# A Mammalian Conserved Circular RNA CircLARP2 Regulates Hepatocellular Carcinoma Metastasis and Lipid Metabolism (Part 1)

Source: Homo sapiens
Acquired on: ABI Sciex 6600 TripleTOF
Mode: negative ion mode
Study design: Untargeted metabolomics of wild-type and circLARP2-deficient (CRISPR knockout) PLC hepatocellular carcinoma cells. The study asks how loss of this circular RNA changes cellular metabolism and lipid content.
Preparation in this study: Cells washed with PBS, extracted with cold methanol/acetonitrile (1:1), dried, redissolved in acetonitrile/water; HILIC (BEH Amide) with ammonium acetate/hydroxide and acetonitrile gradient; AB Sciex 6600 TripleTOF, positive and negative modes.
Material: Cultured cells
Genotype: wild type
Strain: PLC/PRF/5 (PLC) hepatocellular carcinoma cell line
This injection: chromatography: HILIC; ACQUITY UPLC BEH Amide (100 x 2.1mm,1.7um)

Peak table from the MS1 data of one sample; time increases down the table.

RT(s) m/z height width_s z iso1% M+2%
125 614.2714 3.8e5 10 1 36 -
125 676.2419 2.8e5 9 1 29 -
125 536.2541 1.7e5 8 - - -
125 744.2296 1.5e5 11 - - -
125 623.3820 1.2e5 7 1 44 -
125 812.2166 1.1e5 9 - - -
125 630.2383 9.9e4 8 - - -
126 407.2582 1.1e6 14 1 22 -
126 464.3164 9.3e5 10 1 29 -
126 664.4221 2.7e5 10 - - -
126 592.3642 1.9e5 13 - - -
126 562.2496 1.2e5 9 - - -
126 416.2852 1.1e5 9 - - -
127 592.3255 2.3e5 9 1 29 -
127 554.3266 1.4e5 11 - - -
127 660.3131 1.1e5 9 1 44 -
129 371.2386 1.7e5 10 1 22 -
129 665.4255 1.1e5 10 - - -
131 368.2819 1.0e5 7 - - -
133 526.3536 4.8e5 10 1 29 -
133 490.3322 2.9e5 9 1 30 -
133 475.2462 1.2e5 13 - - -
133 511.3058 9.3e4 10 - - -
134 550.3535 7.6e5 10 1 37 -
134 265.1488 5.3e5 10 1 15 -
134 655.4242 4.8e5 9 1 39 9
134 409.2747 4.4e5 11 1 22 -
134 314.2267 4.1e5 8 1 20 30
134 324.2556 3.2e5 5 - - -
134 466.3326 2.3e5 9 1 31 -
134 311.1698 1.8e5 11 - - -
134 702.2192 1.7e5 9 1 33 -
134 325.1855 1.6e5 11 1 25 -
134 293.1771 1.4e5 9 - - -
134 433.2740 1.3e5 12 - - -
134 776.2228 1.3e5 6 - - -
134 701.4296 1.1e5 8 - - -
134 520.2377 1.0e5 7 - - -
134 706.8240 9.8e4 13 - - -
135 572.2607 5.1e5 7 1 22 -
135 566.2432 3.7e5 7 1 27 -
135 634.2317 3.2e5 9 1 38 -
135 415.2651 2.1e5 7 1 22 -
135 708.2358 1.8e5 7 1 26 -
135 691.4009 1.1e5 8 1 46 -
135 588.2262 1.0e5 9 - - -
135 838.1928 9.9e4 6 - - -
136 640.2486 3.4e5 7 1 25 -
136 435.2898 2.2e5 14 - - -
136 494.2439 2.1e5 7 1 30 28
136 770.2067 1.6e5 7 1 41 -
136 339.2012 9.5e4 12 - - -
137 492.3482 1.5e5 9 1 31 -
137 656.2148 1.1e5 7 - - -
139 552.3695 3.5e5 10 1 32 -
140 466.2958 1.6e5 10 - - -
140 580.3643 1.6e5 10 1 30 -
140 312.2557 1.2e5 9 1 22 -
141 530.2887 2.9e5 10 1 32 -
143 598.2765 1.2e5 10 1 25 -
145 694.4332 2.2e5 13 - - -
148 358.2438 3.2e5 9 1 24 -
150 349.2434 1.3e5 10 1 23 -
156 453.2424 5.4e5 11 1 21 -
156 521.2300 1.7e5 10 1 24 -
156 583.2010 1.2e5 12 - - -
156 307.2767 9.8e4 10 1 27 -
156 589.2179 9.3e4 10 - - -
157 328.2329 4.1e5 11 1 24 -
157 351.2668 3.8e5 10 1 28 -
157 515.2129 1.6e5 10 1 28 -
157 339.2666 1.3e5 7 - - -
157 458.1927 1.1e5 16 - - -
158 396.2204 3.3e5 11 1 26 -
158 735.4446 3.0e5 12 1 55 16
160 772.3272 1.1e5 12 - - -
160 834.2978 1.0e5 9 - - -
162 508.3427 8.7e5 10 1 29 5
162 636.3520 3.6e5 9 1 27 -
162 766.3103 1.0e5 10 - - -
163 450.3010 3.2e5 18 1 21 -
163 704.3397 1.7e5 11 1 40 -
163 360.2690 1.0e5 7 - - -
164 225.8977 1.9e5 14 - - -
164 370.2976 1.7e5 9 1 23 -
164 377.2836 1.1e5 9 - - -
164 354.9586 9.6e4 47 - - -
165 411.2701 6.2e5 10 1 31 6
165 479.2581 2.1e5 10 1 30 -
165 463.2906 1.5e5 8 1 29 -
165 534.3584 1.4e5 15 - - -
165 300.2555 1.2e5 6 - - -
165 592.2726 1.1e5 9 - - -
166 327.2342 5.5e5 7 - - -
166 594.3800 5.4e5 12 1 33 10
166 423.2801 4.6e5 10 1 21 -
166 395.2217 2.2e5 11 - - -
166 354.2486 1.6e5 9 - - -
166 285.9095 1.2e5 11 - - -
166 290.2266 1.0e5 5 - - -
167 457.1928 2.0e5 10 - - -
167 356.2819 1.4e5 7 - - -
167 525.1798 1.1e5 10 - - -
167 422.2362 9.3e4 17 - - -
168 463.2100 1.1e5 7 - - -
171 329.0317 1.5e5 68 - - -
171 538.2699 9.9e4 9 - - -
172 548.2991 8.8e5 12 1 31 -
172 610.2695 2.4e5 11 - - -
172 678.2578 2.0e5 12 1 38 -
172 684.2746 1.9e5 12 1 37 -
172 746.2451 1.3e5 10 - - -
173 616.2869 3.7e5 11 1 25 -
173 357.1609 2.7e5 6 - - -
173 204.9569 2.3e5 11 - - -
173 425.1482 1.7e5 5 - - -
173 371.9023 1.6e5 11 - - -
173 351.0136 1.5e5 28 - - -
173 282.9369 1.5e5 17 - - -
173 752.2617 1.4e5 10 - - -
173 561.1236 1.2e5 4 - - -
173 554.8710 9.5e4 16 - - -
173 343.2615 9.4e4 10 - - -
174 265.1487 1.0e6 12 - - -
174 316.2422 7.7e5 8 1 18 34
174 227.2020 6.3e5 5 - - -
174 230.9562 4.8e5 11 - - -
174 401.0792 3.2e5 12 1 20 -
174 295.1901 3.0e5 6 - - -
174 254.9180 2.8e5 13 - - -
174 271.2288 2.3e5 14 - - -
174 598.8567 1.8e5 12 - - -
174 283.2652 1.6e5 24 - - -
174 363.1782 1.5e5 5 - - -
174 492.9004 1.4e5 18 - - -
174 239.9035 1.4e5 12 - - -
174 612.8365 1.3e5 23 - - -
174 439.8897 1.2e5 16 - - -
174 680.8243 1.2e5 12 - - -
174 375.1859 1.1e5 10 - - -
174 574.3147 1.1e5 10 - - -
174 433.8729 1.1e5 10 - - -
174 493.1366 1.1e5 5 - - -
174 260.9170 1.0e5 13 - - -
174 501.8613 9.9e4 4 - - -
175 514.8948 7.7e5 13 1 11 -
175 256.9558 6.9e5 7 - - -
175 280.2654 3.9e5 7 1 18 -
175 294.9543 3.6e5 13 1 18 17
175 462.8804 2.8e5 13 - - -
175 293.1767 2.8e5 13 - - -
175 388.8753 2.7e5 13 - - -
175 249.9788 2.5e5 11 - - -
175 356.9250 2.4e5 16 - - -
175 712.8413 2.1e5 11 - - -
175 285.9094 2.1e5 7 - - -
175 524.8507 2.0e5 14 - - -
175 365.8855 2.0e5 8 - - -
175 303.9145 1.5e5 10 - - -
175 377.2738 1.3e5 7 - - -
175 233.9312 1.3e5 8 - - -
175 311.2027 1.3e5 13 - - -
175 322.8878 1.2e5 13 3 66 -
175 706.8241 1.2e5 27 - - -
175 418.8959 1.1e5 11 - - -
175 654.8092 1.1e5 23 - - -
175 343.9960 1.1e5 11 - - -
175 322.9053 1.1e5 19 - - -
175 458.8637 1.0e5 12 - - -
175 552.8717 9.8e4 12 - - -
175 583.2583 9.8e4 5 - - -
175 210.9499 9.3e4 13 - - -
176 446.9073 1.1e6 14 1 12 -
176 372.9027 1.1e6 13 1 7 -
176 440.8902 9.2e5 15 1 8 -
176 288.9375 7.6e5 13 1 16 12
176 508.8778 7.4e5 15 1 11 -
176 384.9366 7.4e5 15 1 8 -
176 506.3268 6.4e5 8 1 35 -
176 394.8924 6.0e5 15 1 11 25
176 326.9049 5.7e5 12 - - -
176 576.8655 5.0e5 15 - - -
176 320.8873 4.9e5 13 - - -
176 582.8825 4.8e5 12 1 12 -
176 311.1697 4.1e5 11 1 16 -
176 278.9158 3.9e5 15 - - -
176 414.8910 3.7e5 16 - - -
176 644.8533 3.7e5 12 - - -
176 325.1854 3.4e5 12 1 21 -
176 248.9006 3.1e5 13 - - -
176 520.9118 2.8e5 14 - - -
176 339.2011 2.8e5 11 1 26 -
176 362.9421 2.6e5 16 - - -
176 482.8790 2.6e5 34 - - -
176 530.8683 2.4e5 12 - - -
176 570.8484 2.3e5 14 - - -
176 332.9230 2.3e5 14 - - -
176 424.9128 2.2e5 17 - - -
176 502.8610 2.2e5 13 - - -
176 650.8702 2.0e5 14 - - -
